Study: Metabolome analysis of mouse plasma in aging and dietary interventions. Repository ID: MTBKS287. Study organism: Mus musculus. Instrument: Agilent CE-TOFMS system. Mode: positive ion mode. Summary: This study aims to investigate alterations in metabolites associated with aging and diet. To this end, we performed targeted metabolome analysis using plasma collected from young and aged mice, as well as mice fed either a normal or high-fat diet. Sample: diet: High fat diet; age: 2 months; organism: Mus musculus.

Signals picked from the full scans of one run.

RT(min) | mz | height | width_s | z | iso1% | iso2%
36.50 | 385.283 | 3.4e3 | 7 | - | - | -
36.50 | 128.036 | 2.3e3 | 17 | - | - | -
36.50 | 215.072 | 2.3e3 | 15 | - | - | -
36.50 | 345.091 | 2.2e3 | 10 | - | - | -
36.51 | 117.043 | 6.2e3 | 19 | - | - | -
36.51 | 298.082 | 4.1e3 | 33 | - | - | -
36.51 | 373.123 | 3.7e3 | 21 | - | - | -
36.51 | 93.790 | 3.6e3 | 5 | - | - | -
36.51 | 123.067 | 2.7e3 | 21 | - | - | -
36.51 | 158.161 | 2.5e3 | 9 | - | - | -
36.51 | 191.121 | 2.2e3 | 9 | - | - | -
36.52 | 146.056 | 7.0e3 | 22 | - | - | -
36.52 | 380.611 | 6.5e3 | 19 | - | - | -
36.52 | 115.502 | 3.1e3 | 5 | - | - | -
36.52 | 330.048 | 2.4e3 | 21 | - | - | -
36.53 | 209.560 | 6.0e3 | 20 | - | - | -
36.53 | 352.590 | 5.7e3 | 5 | - | - | -
36.53 | 336.105 | 4.4e3 | 7 | - | - | -
36.53 | 282.589 | 4.0e3 | 15 | - | - | -
36.54 | 97.029 | 7.2e3 | 23 | - | - | -
36.54 | 290.079 | 7.1e3 | 21 | - | - | -
36.54 | 292.100 | 4.5e3 | 5 | - | - | -
36.54 | 387.604 | 4.1e3 | 7 | - | - | -
36.54 | 66.596 | 3.8e3 | 6 | - | - | -
36.54 | 290.586 | 3.0e3 | 19 | - | - | -
36.54 | 246.573 | 2.9e3 | 30 | - | - | -
36.54 | 97.203 | 2.4e3 | 6 | - | - | -
36.54 | 165.078 | 2.2e3 | 11 | - | - | -
36.55 | 384.124 | 7.7e3 | 18 | - | - | -
36.55 | 201.570 | 4.8e3 | 19 | - | - | -
36.55 | 87.080 | 2.4e3 | 23 | - | - | -
36.57 | 317.086 | 4.8e3 | 31 | - | - | -
36.57 | 405.101 | 4.1e3 | 19 | - | - | -
36.57 | 256.108 | 2.2e3 | 10 | - | - | -
36.58 | 391.119 | 2.6e3 | 17 | - | - | -
36.58 | 67.389 | 2.3e3 | 6 | - | - | -
36.58 | 77.058 | 2.2e3 | 31 | - | - | -
36.59 | 55.038 | 6.9e3 | 3 | - | - | -
36.59 | 337.092 | 3.4e3 | 15 | - | - | -
36.59 | 133.055 | 2.2e3 | 7 | - | - | -
